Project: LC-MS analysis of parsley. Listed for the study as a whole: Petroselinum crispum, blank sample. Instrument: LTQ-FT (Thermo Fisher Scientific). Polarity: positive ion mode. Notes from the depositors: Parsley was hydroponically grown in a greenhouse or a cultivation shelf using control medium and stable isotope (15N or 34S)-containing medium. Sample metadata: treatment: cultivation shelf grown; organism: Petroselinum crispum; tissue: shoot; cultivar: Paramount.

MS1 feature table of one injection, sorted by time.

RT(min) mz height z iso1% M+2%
27.85 913.349 5.6e4 2 90 -
27.85 709.313 5.3e4 1 27 -
27.85 1080.493 5.3e4 - - -
27.85 265.092 4.1e4 - - -
27.88 666.282 1.4e5 1 28 -
27.88 474.182 1.3e5 1 16 -
27.88 622.234 4.7e4 1 26 -
27.88 828.335 4.4e4 1 42 -
27.92 614.345 4.8e4 - - -
27.95 402.233 4.9e4 - - -
28.14 614.342 4.7e4 - - -
28.14 552.907 4.0e4 - - -
28.14 691.132 3.8e4 - - -
28.18 913.349 1.3e5 2 70 -
28.18 520.227 4.8e4 - - -
28.18 880.251 4.3e4 1 70 -
28.18 372.181 4.1e4 1 32 -
28.21 736.272 1.4e5 2 62 -
28.21 355.160 1.3e5 - - -
28.21 731.295 1.2e5 1 29 8
28.21 559.196 1.1e5 2 51 -
28.21 577.270 9.2e4 1 31 -
28.21 1080.493 9.0e4 1 46 14
28.21 1116.379 7.9e4 1 54 17
28.21 265.092 7.6e4 1 8 -
28.21 762.225 7.1e4 1 31 -
28.21 614.329 6.9e4 - - -
28.21 841.355 6.9e4 1 36 -
28.21 427.145 6.3e4 - - -
28.21 912.845 5.9e4 - - -
28.21 552.898 5.8e4 - - -
28.21 1089.923 5.7e4 2 206 -
28.21 691.117 5.5e4 - - -
28.21 1087.424 4.6e4 1 38 -
28.21 751.288 4.3e4 - - -
28.21 517.213 4.2e4 - - -
28.21 1267.502 4.1e4 2 96 -
28.21 382.119 4.0e4 2 36 -
28.21 733.271 3.9e4 1 33 31
28.21 858.383 3.8e4 1 37 -
28.21 905.363 3.8e4 2 93 -
28.21 747.088 3.8e4 - - -
28.21 898.368 3.8e4 2 81 -
28.23 874.392 1.2e5 1 46 14
28.23 709.313 1.1e5 1 25 -
28.23 964.826 5.9e4 - - -
28.23 377.142 5.5e4 - - -
28.23 519.212 5.3e4 1 36 11
28.23 728.286 4.8e4 2 60 -
28.23 735.769 4.7e4 - - -
28.23 562.073 4.0e4 - - -
28.46 490.213 6.1e4 1 19 -
28.46 430.207 4.8e4 1 23 -
28.49 638.265 5.5e4 1 29 -
28.49 473.186 5.3e4 1 19 -
28.49 511.142 4.8e4 1 16 -
28.56 550.249 4.9e4 1 29 -
28.56 482.202 3.7e4 1 21 -
28.69 614.345 4.8e4 - - -
28.69 552.912 4.1e4 - - -
28.69 382.171 3.8e4 1 18 -
28.72 333.058 1.1e5 1 10 -
28.72 249.060 7.1e4 1 12 -
28.72 231.050 4.0e4 - - -
28.72 672.271 3.6e4 1 28 -
28.75 497.114 1.3e5 1 22 -
28.75 936.204 1.1e5 1 62 21
28.75 611.180 9.3e4 1 22 -
28.75 655.244 8.3e4 1 31 -
28.75 907.251 8.2e4 1 33 14
28.75 525.145 7.8e4 1 27 -
28.75 883.293 7.8e4 1 37 -
28.75 642.109 7.6e4 1 66 13
28.75 479.103 6.2e4 1 21 -
28.75 616.157 5.3e4 2 51 -
28.75 614.314 4.9e4 - - -
28.75 571.187 4.6e4 1 20 -
28.75 763.204 4.4e4 2 70 -
28.75 340.160 4.4e4 1 21 -
28.75 469.110 4.3e4 2 47 -
28.75 552.880 4.3e4 - - -
28.75 317.084 4.2e4 - - -
28.75 900.320 4.0e4 1 51 -
28.82 770.179 9.2e4 1 34 15
28.82 552.890 4.9e4 - - -
28.82 691.106 4.6e4 - - -
28.85 754.277 1.3e5 1 33 11
28.85 614.324 5.7e4 - - -
28.85 638.265 5.2e4 1 27 -
28.85 552.900 3.9e4 - - -
28.95 462.233 8.8e4 1 25 -
28.95 550.249 5.6e4 1 23 -
28.95 528.244 4.8e4 1 30 -
28.95 166.086 3.9e4 - - -
28.99 526.228 7.8e4 1 28 -
28.99 614.333 4.4e4 - - -
28.99 691.123 3.9e4 - - -
28.99 530.260 3.8e4 1 26 -
29.02 482.202 7.6e4 1 29 -
29.05 518.223 5.4e4 1 33 -
29.05 476.212 4.9e4 1 20 -
29.08 614.358 4.1e4 - - -
29.14 384.115 6.6e4 1 13 -
29.18 655.244 6.6e4 1 28 -
29.18 552.892 4.5e4 - - -
29.21 543.155 1.0e5 1 27 -
29.21 333.058 7.5e4 1 14 8
29.21 497.114 5.8e4 - - -
29.21 936.204 4.5e4 1 74 -
29.21 611.180 4.4e4 - - -
29.24 666.281 1.1e5 1 28 5
29.27 372.186 4.5e4 1 20 -
29.65 410.238 3.9e4 1 21 -
29.68 675.307 7.4e4 1 32 -
29.68 403.136 6.0e4 1 18 -
29.92 497.223 4.5e4 1 29 -
30.02 220.118 4.1e4 1 9 -
30.41 494.187 1.0e5 1 24 -
30.64 335.110 6.6e4 1 13 8
30.64 552.878 3.8e4 - - -
30.67 465.139 4.2e4 1 23 -
30.67 552.894 3.7e4 - - -
30.71 321.082 7.5e4 1 16 -
30.71 451.121 5.6e4 1 19 -
30.71 297.154 4.8e4 1 16 -
30.71 693.318 4.1e4 1 39 -
30.74 413.202 8.8e4 1 15 -
30.74 751.251 4.6e4 1 42 -
30.74 889.318 4.2e4 1 53 -
30.74 319.136 3.8e4 - - -
30.81 614.322 4.0e4 - - -
30.88 335.110 1.3e5 1 12 6
30.91 297.154 1.1e5 1 14 -
30.91 631.257 8.4e4 1 24 -
30.91 593.301 6.6e4 1 24 -
30.91 319.136 6.2e4 1 9 -
30.91 614.330 4.1e4 - - -
30.91 552.899 3.7e4 - - -
30.94 709.313 8.2e4 1 29 -
30.94 763.232 5.2e4 1 27 -
30.94 614.309 4.3e4 - - -
31.01 321.081 6.6e4 - - -
31.01 878.235 4.2e4 1 66 23
31.01 552.868 3.9e4 - - -
31.07 465.139 4.6e4 - - -
31.07 429.197 3.9e4 1 23 -
31.16 474.254 1.1e5 1 21 -
31.16 467.152 9.5e4 1 18 8
31.30 502.176 5.5e4 1 21 4
31.30 425.092 4.1e4 1 15 -
31.61 629.171 4.5e4 1 30 -
31.82 407.095 4.2e4 1 11 -
31.95 480.220 1.3e5 1 22 -
32.09 614.312 3.8e4 - - -
32.12 710.359 1.2e5 1 31 6
32.12 347.170 1.1e5 1 18 -
32.12 385.126 1.1e5 1 14 6
32.12 731.288 1.0e5 1 36 7
32.12 369.152 6.2e4 1 19 -
32.46 442.192 6.4e4 - - -
32.53 413.141 1.2e5 1 15 -
32.53 413.202 4.6e4 1 22 -
32.56 471.207 7.7e4 1 20 -
32.73 347.074 7.6e4 - - -
32.83 347.074 1.1e5 1 12 -
32.83 639.211 1.0e5 1 23 7
32.83 539.161 7.5e4 - - -
32.83 694.313 6.3e4 1 30 -
32.83 978.252 5.1e4 1 74 20
32.83 614.337 4.9e4 - - -
32.83 691.129 4.2e4 - - -
32.83 949.298 3.6e4 - - -
32.87 497.114 1.2e5 1 17 -
32.87 670.141 5.8e4 1 45 13
32.87 479.103 5.7e4 1 27 -
32.87 925.341 5.2e4 1 36 -
32.87 249.060 4.9e4 - - -
32.87 331.100 4.6e4 - - -
32.90 354.176 5.4e4 1 19 -
32.90 503.187 3.8e4 1 22 -
32.97 647.276 1.3e5 1 26 8
33.00 758.308 1.2e5 1 35 8
33.00 664.303 4.8e4 1 37 -
33.00 552.904 4.3e4 - - -
33.13 249.061 5.9e4 - - -
33.13 647.239 5.5e4 1 26 -
33.13 614.322 4.7e4 - - -
33.13 691.109 3.7e4 - - -
33.20 614.298 3.8e4 - - -
33.23 609.239 6.2e4 - - -
33.26 882.360 3.9e4 1 41 -
33.30 513.208 4.1e4 1 30 -
33.33 637.260 7.3e4 1 29 -
33.40 339.128 3.8e4 1 14 -
33.46 543.218 5.3e4 - - -
33.50 205.097 4.1e4 - - -
33.56 489.137 5.1e4 1 20 -
33.66 593.198 6.0e4 1 24 -
33.66 555.291 4.0e4 1 31 -
33.69 205.097 9.5e4 1 11 -
33.69 205.096 6.3e4 1 16 -
33.69 585.265 5.9e4 1 27 -
33.69 614.296 4.3e4 - - -
33.73 687.333 1.1e5 1 34 7
33.73 817.266 9.7e4 1 49 13
33.73 614.287 4.4e4 - - -
33.73 552.861 4.1e4 - - -
33.73 733.339 3.8e4 1 32 -
33.76 483.243 1.2e5 1 22 -
33.79 415.160 5.6e4 - - -
33.83 573.265 7.9e4 1 20 -
33.86 529.249 9.0e4 1 24 -
33.93 910.320 9.8e4 1 36 14
33.93 321.082 4.3e4 1 17 -
33.96 485.106 4.7e4 1 25 -
33.99 691.069 3.7e4 - - -
33.99 998.372 3.7e4 1 39 -
34.03 552.892 4.1e4 - - -
34.06 691.088 4.7e4 - - -
34.13 614.310 5.4e4 - - -
34.13 552.877 5.1e4 - - -
34.13 691.098 5.0e4 - - -
34.16 614.297 4.8e4 - - -
34.16 582.537 4.1e4 2 83 -
34.20 447.150 1.2e5 - - -
34.20 582.789 6.0e4 - - -
34.20 614.317 5.8e4 - - -
34.20 454.228 5.2e4 1 25 -
34.20 552.885 5.0e4 - - -
34.23 683.276 9.2e4 1 32 9
34.26 625.176 1.2e5 1 32 -
34.30 414.233 7.1e4 1 24 -
34.30 471.244 3.7e4 - - -
34.33 737.344 6.5e4 1 37 -
34.33 614.333 6.4e4 - - -
34.33 790.256 6.2e4 1 42 -
34.33 580.219 5.6e4 2 58 -
34.33 691.122 5.5e4 - - -
34.33 552.901 5.4e4 - - -
34.33 948.388 4.6e4 2 65 -
34.36 775.300 9.5e4 1 37 -
34.36 369.175 8.1e4 1 22 -
34.36 699.344 7.9e4 1 47 11
34.36 407.131 7.6e4 1 21 -
34.36 605.302 7.1e4 1 28 -
34.36 759.326 6.9e4 1 34 -
34.36 295.102 6.5e4 1 19 -
34.36 265.092 5.3e4 - - -
34.36 764.303 5.2e4 2 78 -
34.36 869.387 4.8e4 1 34 -
34.36 1122.541 4.8e4 1 60 21
34.36 1158.424 4.2e4 1 45 14
34.36 614.343 4.0e4 - - -
34.36 1132.473 4.0e4 2 71 -
34.40 366.212 8.1e4 1 30 -
34.40 433.170 6.4e4 - - -
34.40 761.302 4.2e4 1 39 22
34.40 734.381 4.1e4 1 36 -
34.47 614.289 4.3e4 - - -
34.47 552.863 3.8e4 - - -
34.50 691.096 3.8e4 - - -
34.53 686.287 7.1e4 1 34 -
34.53 452.195 5.1e4 1 26 -
34.53 614.309 4.3e4 - - -
34.64 483.244 4.7e4 1 25 -
34.67 318.118 6.3e4 1 11 -
34.67 618.203 5.0e4 1 26 -
34.81 552.881 3.7e4 - - -
34.84 614.318 4.0e4 - - -
34.91 427.217 6.6e4 1 18 -
34.91 351.177 6.2e4 - - -
34.91 666.318 5.9e4 1 30 -
34.91 642.261 5.1e4 1 32 -
34.91 318.118 5.0e4 - - -
34.94 406.243 5.2e4 1 16 -
34.97 611.161 1.3e5 1 33 8
35.12 387.092 3.7e4 1 14 -
35.23 365.138 4.1e4 1 16 -
35.29 444.207 4.6e4 1 16 -
35.32 467.155 5.1e4 1 25 -
35.39 440.149 9.3e4 1 20 -
35.39 614.329 4.1e4 - - -
35.56 614.304 3.7e4 - - -
35.59 778.371 7.1e4 1 33 12
35.59 457.192 6.4e4 1 21 -
35.59 692.333 3.6e4 1 22 -
35.62 428.213 8.8e4 1 17 -
35.62 474.218 5.3e4 1 21 -
35.65 421.111 7.6e4 1 18 8
35.65 405.137 3.8e4 - - -
35.69 383.155 6.6e4 - - -
35.69 963.278 5.6e4 1 55 15
35.72 541.275 5.6e4 1 27 -
35.72 430.228 3.7e4 - - -
35.75 573.302 3.8e4 1 27 -
35.82 485.259 9.9e4 1 25 -
35.82 552.885 5.6e4 - - -
35.82 614.318 5.3e4 - - -
35.85 476.176 6.4e4 1 20 -
35.85 619.250 4.4e4 - - -
35.89 802.277 4.8e4 1 33 -
35.89 552.907 4.5e4 - - -
35.89 691.124 4.3e4 - - -
35.95 670.235 9.2e4 1 31 -
35.95 645.323 9.0e4 1 41 -
35.95 614.296 5.3e4 - - -
35.95 469.255 4.7e4 1 22 -
35.95 691.081 4.4e4 - - -
35.95 979.309 3.7e4 1 61 -
35.98 691.106 5.3e4 - - -
36.05 339.092 4.1e4 1 19 -
36.08 485.213 9.9e4 - - -
36.08 828.350 9.8e4 1 37 16
36.08 389.217 5.0e4 1 17 -
36.12 614.303 5.4e4 - - -
36.12 552.875 4.7e4 - - -
36.12 691.093 4.5e4 - - -
36.12 986.466 3.7e4 1 57 -
36.21 614.324 4.4e4 - - -
36.24 969.440 1.2e5 1 45 -
36.28 502.250 1.4e5 1 22 -
36.28 983.383 4.1e4 1 33 -
36.31 425.093 8.4e4 1 17 -
36.31 499.166 7.2e4 1 20 -
36.34 516.192 1.1e5 1 17 -
36.34 614.292 4.4e4 - - -
36.34 691.082 3.9e4 - - -
36.47 504.219 8.0e4 1 20 -
36.47 325.140 6.2e4 1 19 -
36.47 473.191 5.1e4 2 52 -
36.50 516.229 8.1e4 1 17 -
36.53 479.119 4.8e4 - - -
36.53 1281.337 3.9e4 1 70 -
36.59 733.282 9.6e4 - - -
36.59 614.310 5.3e4 - - -
36.65 727.208 9.0e4 1 33 8
36.65 346.186 3.8e4 1 19 -
36.68 433.170 7.7e4 - - -
36.71 838.385 4.6e4 1 40 -
36.75 450.197 6.6e4 1 22 -
36.75 614.347 4.5e4 - - -
36.75 691.136 3.8e4 - - -
36.81 614.325 5.6e4 - - -
36.81 533.187 5.3e4 - - -
36.81 552.895 4.7e4 - - -
36.85 614.333 4.4e4 - - -
36.85 552.903 4.0e4 - - -
36.91 381.175 5.3e4 1 20 -
36.95 413.202 5.9e4 - - -
36.98 444.186 5.1e4 1 19 -
37.01 691.111 4.4e4 - - -
37.01 439.217 4.0e4 1 25 -
37.05 757.197 4.5e4 1 51 -
37.15 485.223 6.7e4 1 17 -
37.18 614.283 5.1e4 - - -
37.18 691.066 4.3e4 - - -
37.21 389.217 9.9e4 1 17 -
37.21 882.397 5.8e4 1 35 14
37.25 659.819 5.6e4 2 73 -
37.25 829.271 5.5e4 - - -
37.25 420.179 4.1e4 - - -
37.28 535.202 1.1e5 1 28 -
37.28 295.102 5.5e4 - - -
37.28 403.160 5.2e4 - - -
37.31 448.218 1.0e5 1 23 11
37.31 667.245 9.4e4 1 27 10
37.31 673.271 8.2e4 1 42 -
37.31 805.313 8.1e4 1 45 10
37.31 858.225 6.5e4 1 46 13
37.31 631.196 5.7e4 2 67 -
37.31 843.269 5.5e4 1 39 -
37.31 937.356 4.2e4 1 46 -
37.31 827.295 4.0e4 1 43 -
37.31 832.271 3.9e4 2 88 -
37.31 1224.495 3.8e4 1 49 -
37.31 265.092 3.6e4 - - -
37.35 441.116 8.7e4 1 23 -
37.35 614.311 6.4e4 - - -
37.35 552.884 5.5e4 - - -
37.35 691.096 5.1e4 - - -
37.38 538.286 3.8e4 1 35 -
37.38 615.250 3.7e4 1 32 -
37.44 357.119 5.2e4 - - -
37.44 423.180 4.2e4 - - -
37.47 552.891 4.7e4 - - -
37.50 320.095 6.0e4 1 14 -
37.50 494.187 3.6e4 - - -
37.53 338.106 9.1e4 1 14 -
37.53 1393.319 4.5e4 1 53 26
37.53 692.259 4.4e4 1 42 -
37.56 820.343 6.9e4 1 53 11
37.56 1052.272 6.3e4 1 54 -
37.59 614.332 6.5e4 - - -
37.59 874.353 5.5e4 1 45 -
37.59 552.901 5.4e4 - - -
37.59 465.233 4.3e4 1 23 -
37.63 482.260 7.8e4 1 21 -
37.63 796.343 7.6e4 1 40 -
37.66 387.201 1.3e5 1 20 -
37.66 552.910 5.1e4 - - -
